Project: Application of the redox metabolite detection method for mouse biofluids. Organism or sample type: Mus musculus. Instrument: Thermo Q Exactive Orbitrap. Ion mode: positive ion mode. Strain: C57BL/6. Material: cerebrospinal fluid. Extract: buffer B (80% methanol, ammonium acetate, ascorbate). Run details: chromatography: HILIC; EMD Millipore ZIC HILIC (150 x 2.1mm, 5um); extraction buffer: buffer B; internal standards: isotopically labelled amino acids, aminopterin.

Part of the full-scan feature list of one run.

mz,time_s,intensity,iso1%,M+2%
127.086,434,2.2e4,-,-
382.979,434,2.2e4,-,-
79.021,434,2.0e4,-,-
203.143,434,2.0e4,-,-
752.513,434,1.9e4,-,-
832.238,434,1.7e4,-,-
127.112,434,1.7e4,-,-
384.970,434,1.5e4,-,-
143.040,435,3.9e4,-,-
372.318,435,2.0e4,-,-
190.978,435,1.9e4,-,-
226.000,437,4.0e4,-,-
82.014,437,2.7e4,-,-
166.972,437,2.6e4,-,-
124.041,437,2.1e4,-,-
417.376,437,2.1e4,-,-
760.218,437,2.0e4,-,-
188.954,437,1.8e4,-,-
165.051,438,2.7e4,-,-
121.101,438,1.9e4,-,-
222.950,438,1.8e4,-,-
196.126,438,1.7e4,-,-
422.195,440,3.6e4,-,-
300.988,440,2.7e4,-,-
176.994,440,2.5e4,-,-
199.133,440,1.5e4,-,-
90.091,441,4.5e4,-,-
250.051,441,3.8e4,-,-
376.085,441,2.3e4,-,-
522.384,441,2.2e4,-,-
212.164,441,2.0e4,-,-
232.043,441,1.6e4,-,-
219.097,443,4.5e4,-,-
121.087,443,3.5e4,-,-
206.955,443,3.3e4,-,-
156.991,443,2.6e4,-,-
256.962,443,2.4e4,-,-
235.154,443,2.2e4,-,-
251.070,443,2.1e4,-,-
115.964,443,2.0e4,-,-
215.164,443,1.7e4,-,-
180.102,443,1.6e4,-,-
124.089,443,1.6e4,-,-
166.086,444,2.2e4,-,-
256.175,444,1.6e4,-,-
115.123,446,8.0e4,-,-
257.026,446,6.4e4,-,-
122.080,446,3.5e4,-,-
173.081,446,2.8e4,-,-
557.246,446,2.8e4,-,-
364.022,446,2.8e4,-,-
211.180,446,2.1e4,-,-
316.188,446,1.9e4,-,-
369.113,446,1.6e4,-,-
127.076,447,6.5e4,-,-
269.074,447,6.1e4,-,-
354.102,447,5.9e4,-,-
123.044,447,4.6e4,-,-
147.044,447,4.1e4,-,-
117.139,447,2.9e4,-,-
185.117,447,2.9e4,-,-
115.075,447,2.8e4,-,-
203.139,447,2.7e4,-,-
191.111,447,2.7e4,-,-
277.179,447,2.5e4,-,-
175.112,447,2.5e4,-,-
223.063,447,2.4e4,-,-
360.977,447,2.2e4,-,-
278.247,447,2.1e4,-,-
684.611,447,2.0e4,-,-
336.105,447,1.9e4,-,-
349.087,447,1.7e4,-,-
226.045,449,2.4e4,-,-
168.138,449,2.2e4,-,-
209.013,449,1.7e4,-,-
119.049,450,3.0e4,-,-
251.988,450,2.6e4,-,-
258.054,450,2.6e4,-,-
191.128,450,2.2e4,-,-
185.154,450,2.2e4,-,-
686.199,450,2.0e4,-,-
139.018,452,8.0e4,-,-
197.975,452,6.4e4,-,-
183.084,452,6.0e4,-,-
189.123,452,5.8e4,-,-
168.946,452,2.4e4,-,-
156.102,452,2.3e4,-,-
156.074,453,5.5e4,-,-
124.039,453,3.2e4,-,-
234.917,453,3.2e4,-,-
164.136,453,2.8e4,-,-
372.318,453,2.7e4,-,-
752.513,453,2.5e4,-,-
220.133,453,2.2e4,-,-
159.100,453,1.9e4,-,-
202.922,455,2.8e4,-,-
137.096,455,2.1e4,-,-
166.144,455,1.6e4,-,-
100.024,455,1.6e4,-,-
159.065,455,1.6e4,-,-
277.040,455,1.5e4,-,-
223.096,455,1.5e4,-,-
240.969,456,3.8e4,-,-
760.218,456,2.0e4,-,-
201.087,456,1.9e4,-,-
452.394,456,1.9e4,-,-
280.162,458,2.7e4,-,-
355.116,458,1.9e4,-,-
170.117,458,1.9e4,-,-
87.044,458,1.8e4,-,-
175.071,459,7.4e4,-,-
143.081,459,5.5e4,-,-
374.062,459,3.3e4,-,-
140.959,459,2.5e4,-,-
293.972,459,2.4e4,-,-
202.071,459,2.2e4,-,-
125.038,459,1.8e4,-,-
126.066,459,1.4e4,-,-
146.081,461,7.1e4,-,-
139.018,461,6.8e4,-,-
118.123,461,6.3e4,-,-
172.097,461,3.6e4,-,-
242.150,461,3.0e4,-,-
169.086,461,2.6e4,-,-
251.070,461,2.3e4,-,-
166.134,461,1.9e4,-,-
364.342,461,1.9e4,-,-
337.143,461,1.8e4,-,-
91.054,461,1.8e4,-,-
118.050,461,1.4e4,-,-
165.113,463,1.9e4,-,-
279.180,463,1.7e4,-,-
171.076,464,3.7e4,-,-
124.897,464,3.5e4,-,-
183.138,464,2.4e4,-,-
221.074,464,2.0e4,-,-
329.159,464,1.9e4,-,-
223.169,464,1.7e4,-,-
215.164,464,1.6e4,-,-
185.159,466,2.4e4,-,-
380.868,466,1.8e4,-,-
126.895,467,3.5e4,-,-
180.159,467,2.7e4,-,-
142.086,467,2.4e4,-,-
539.162,467,2.3e4,-,-
227.200,467,2.3e4,-,-
268.190,467,1.9e4,-,-
133.101,467,1.8e4,-,-
80.948,469,7.1e4,-,-
229.154,469,6.9e4,-,-
161.092,469,4.6e4,-,-
82.945,469,3.0e4,-,-
166.071,469,3.0e4,-,-
296.925,469,2.4e4,-,-
156.984,470,3.3e4,-,-
123.080,470,2.2e4,-,-
275.164,470,2.0e4,-,-
131.107,470,1.9e4,-,-
273.976,472,3.4e4,-,-
580.322,472,3.3e4,-,-
198.010,472,3.3e4,-,-
155.010,472,3.2e4,-,-
333.299,472,2.4e4,-,-
234.149,472,2.0e4,-,-
713.065,473,4.9e4,-,-
143.107,473,3.8e4,-,-
154.056,473,3.7e4,-,-
717.060,473,3.1e4,-,-
229.199,473,2.5e4,-,-
193.159,473,2.2e4,-,-
285.200,473,2.1e4,-,-
284.294,473,2.1e4,-,-
213.185,473,1.9e4,-,-
425.287,473,1.9e4,-,-
180.102,473,1.7e4,-,-
167.045,475,4.7e4,-,-
715.062,475,4.0e4,-,-
178.035,475,3.9e4,-,-
182.033,475,3.1e4,-,-
173.092,475,3.1e4,-,-
222.112,475,2.8e4,-,-
230.916,475,2.3e4,-,-
79.021,475,2.2e4,-,-
247.056,476,5.5e4,-,-
262.003,476,4.1e4,-,-
338.050,476,3.5e4,-,-
340.047,476,3.3e4,-,-
226.097,476,3.2e4,-,-
118.068,476,2.6e4,-,-
162.105,476,2.5e4,-,-
238.180,476,2.2e4,-,-
121.101,476,2.2e4,-,-
157.086,476,2.0e4,-,-
244.118,476,2.0e4,-,-
200.103,478,7.1e4,-,-
396.985,478,5.8e4,-,-
155.045,478,3.1e4,-,-
137.035,478,2.9e4,-,-
138.091,478,2.3e4,-,-
429.004,478,2.1e4,-,-
146.117,479,8.0e4,-,-
188.129,479,3.4e4,-,-
220.182,479,3.3e4,-,-
709.071,479,3.2e4,-,-
99.055,479,2.7e4,-,-
396.050,479,2.5e4,-,-
173.056,479,2.4e4,-,-
193.046,479,2.3e4,-,-
334.013,479,2.2e4,-,-
200.201,479,2.1e4,-,-
230.175,479,1.9e4,-,-
329.159,479,1.8e4,-,-
201.087,479,1.8e4,-,-
168.049,481,8.0e4,-,-
469.047,481,4.9e4,-,-
711.069,481,4.1e4,-,-
204.009,481,3.5e4,-,-
296.052,481,3.3e4,-,-
207.005,481,2.8e4,-,-
314.980,481,2.5e4,-,-
347.012,482,7.6e4,-,-
297.039,482,6.8e4,-,-
324.034,482,6.3e4,-,-
336.077,482,6.1e4,-,-
216.031,482,5.9e4,-,-
258.044,482,5.7e4,-,-
171.070,482,4.3e4,-,-
447.065,482,3.9e4,-,-
314.053,482,3.5e4,-,-
337.019,482,3.0e4,-,-
174.071,482,3.0e4,-,-
279.118,482,2.9e4,-,-
292.034,482,2.5e4,-,-
167.081,482,2.3e4,-,-
302.052,484,7.9e4,-,-
281.067,484,4.1e4,-,-
318.034,484,4.1e4,-,-
210.017,484,3.7e4,-,-
173.066,484,3.7e4,-,-
214.071,484,3.7e4,-,-
77.027,484,3.4e4,-,-
200.040,484,3.3e4,-,-
477.033,484,3.2e4,-,-
197.089,484,2.9e4,-,-
297.048,484,2.8e4,-,-
168.123,484,2.8e4,-,-
235.030,484,2.5e4,-,-
319.022,485,4.5e4,-,-
359.001,485,4.3e4,-,-
341.004,485,3.4e4,-,-
156.039,485,2.8e4,-,-
308.279,485,2.5e4,-,-
212.164,485,1.7e4,-,-
216.018,487,7.3e4,-,-
210.023,487,7.0e4,-,-
355.001,487,5.6e4,-,-
180.086,487,4.7e4,-,-
649.047,487,4.6e4,-,-
505.032,487,4.0e4,-,-
127.050,487,3.6e4,-,-
232.081,487,3.6e4,-,-
125.096,487,3.5e4,-,-
106.086,487,2.8e4,-,-
355.284,487,2.6e4,-,-
388.393,487,2.4e4,-,-
374.049,487,2.3e4,-,-
144.102,487,2.1e4,-,-
392.958,487,2.0e4,-,-
168.138,487,2.0e4,-,-
187.096,487,1.9e4,-,-
341.397,487,1.7e4,-,-
539.164,487,1.5e4,-,-
329.038,488,2.3e4,-,-
395.017,488,2.2e4,-,-
513.020,488,2.2e4,-,-
760.218,488,2.1e4,-,-
257.044,490,3.9e4,-,-
241.067,490,2.5e4,-,-
126.066,490,2.1e4,-,-
203.015,490,2.1e4,-,-
443.000,491,4.9e4,-,-
283.985,491,4.6e4,-,-
203.139,491,4.0e4,-,-
655.064,491,3.7e4,-,-
240.096,491,2.7e4,-,-
476.198,491,2.2e4,-,-
278.247,491,2.0e4,-,-
284.330,491,2.0e4,-,-
113.071,493,7.4e4,-,-
183.162,493,6.2e4,-,-
168.077,493,6.1e4,-,-
177.088,493,5.0e4,-,-
259.092,493,4.1e4,-,-
633.070,493,3.9e4,-,-
533.387,493,3.4e4,-,-
141.066,493,3.4e4,-,-
372.065,493,3.2e4,-,-
408.368,493,3.1e4,-,-
277.179,493,3.1e4,-,-
364.136,493,2.9e4,-,-
493.407,493,2.9e4,-,-
535.264,493,2.8e4,-,-
331.076,493,2.8e4,-,-
312.362,493,2.8e4,-,-
319.030,493,2.7e4,-,-
122.096,493,2.7e4,-,-
577.413,493,2.7e4,-,-
175.112,493,2.5e4,-,-
75.093,493,2.5e4,-,-
170.117,493,2.4e4,-,-
159.157,493,2.3e4,-,-
123.080,493,2.3e4,-,-
174.998,493,2.2e4,-,-
277.089,494,7.9e4,-,-
250.051,494,7.3e4,-,-
236.113,494,3.2e4,-,-
194.997,494,3.0e4,-,-
211.180,494,2.9e4,-,-
362.959,494,2.8e4,-,-
555.003,494,2.7e4,-,-
398.982,494,2.6e4,-,-
390.968,494,2.2e4,-,-
317.149,494,2.1e4,-,-
277.237,494,1.7e4,-,-
273.976,496,1.9e4,-,-
222.950,496,1.9e4,-,-
166.144,496,1.8e4,-,-
238.967,497,7.8e4,-,-
223.096,497,1.6e4,-,-
118.050,497,1.6e4,-,-
212.055,499,3.2e4,-,-
147.040,499,2.6e4,-,-
452.394,499,2.5e4,-,-
296.925,499,2.3e4,-,-
216.979,499,2.3e4,-,-
91.054,499,1.6e4,-,-
205.137,499,1.4e4,-,-
156.991,500,2.2e4,-,-
169.170,500,2.1e4,-,-
270.279,500,2.0e4,-,-
354.124,500,1.9e4,-,-
172.141,500,1.9e4,-,-
103.955,500,1.9e4,-,-
215.164,500,1.8e4,-,-
236.014,500,1.6e4,-,-
283.225,500,1.5e4,-,-
202.990,502,4.5e4,-,-
159.065,502,1.9e4,-,-
321.019,502,1.7e4,-,-
177.112,502,1.7e4,-,-
262.128,503,3.4e4,-,-
140.959,503,2.6e4,-,-
256.010,503,2.5e4,-,-
247.226,503,2.5e4,-,-
240.033,503,2.4e4,-,-
142.969,503,2.0e4,-,-
206.071,505,4.8e4,-,-
374.903,505,2.0e4,-,-
180.044,505,1.8e4,-,-
198.001,505,1.7e4,-,-
195.138,505,1.5e4,-,-
233.063,506,4.1e4,-,-
218.987,506,2.4e4,-,-
293.174,506,2.0e4,-,-
322.909,506,2.0e4,-,-
832.238,506,1.9e4,-,-
216.050,506,1.5e4,-,-
248.112,508,5.1e4,-,-
202.921,508,1.7e4,-,-
471.104,509,1.7e4,-,-
167.081,511,1.8e4,-,-
126.091,511,1.6e4,-,-
144.927,512,4.2e4,-,-
355.054,512,2.8e4,-,-
230.916,512,2.5e4,-,-
138.091,512,2.3e4,-,-
396.051,514,3.6e4,-,-
686.200,514,2.4e4,-,-
128.071,514,2.4e4,-,-
279.047,514,2.2e4,-,-
234.148,514,1.6e4,-,-
202.068,515,6.3e4,-,-
186.160,515,4.3e4,-,-
214.032,515,3.5e4,-,-
74.098,515,3.2e4,-,-
360.977,515,3.0e4,-,-
168.138,515,2.3e4,-,-
155.154,515,2.3e4,-,-
211.180,515,2.2e4,-,-
314.146,515,2.1e4,-,-
222.112,515,2.0e4,-,-
238.180,515,1.9e4,-,-
279.180,515,1.7e4,-,-
98.984,517,4.2e4,-,-
280.104,517,3.5e4,-,-
191.102,517,3.4e4,-,-
445.119,517,2.6e4,-,-
127.112,517,2.4e4,-,-
221.138,517,1.9e4,-,-
550.217,517,1.8e4,-,-
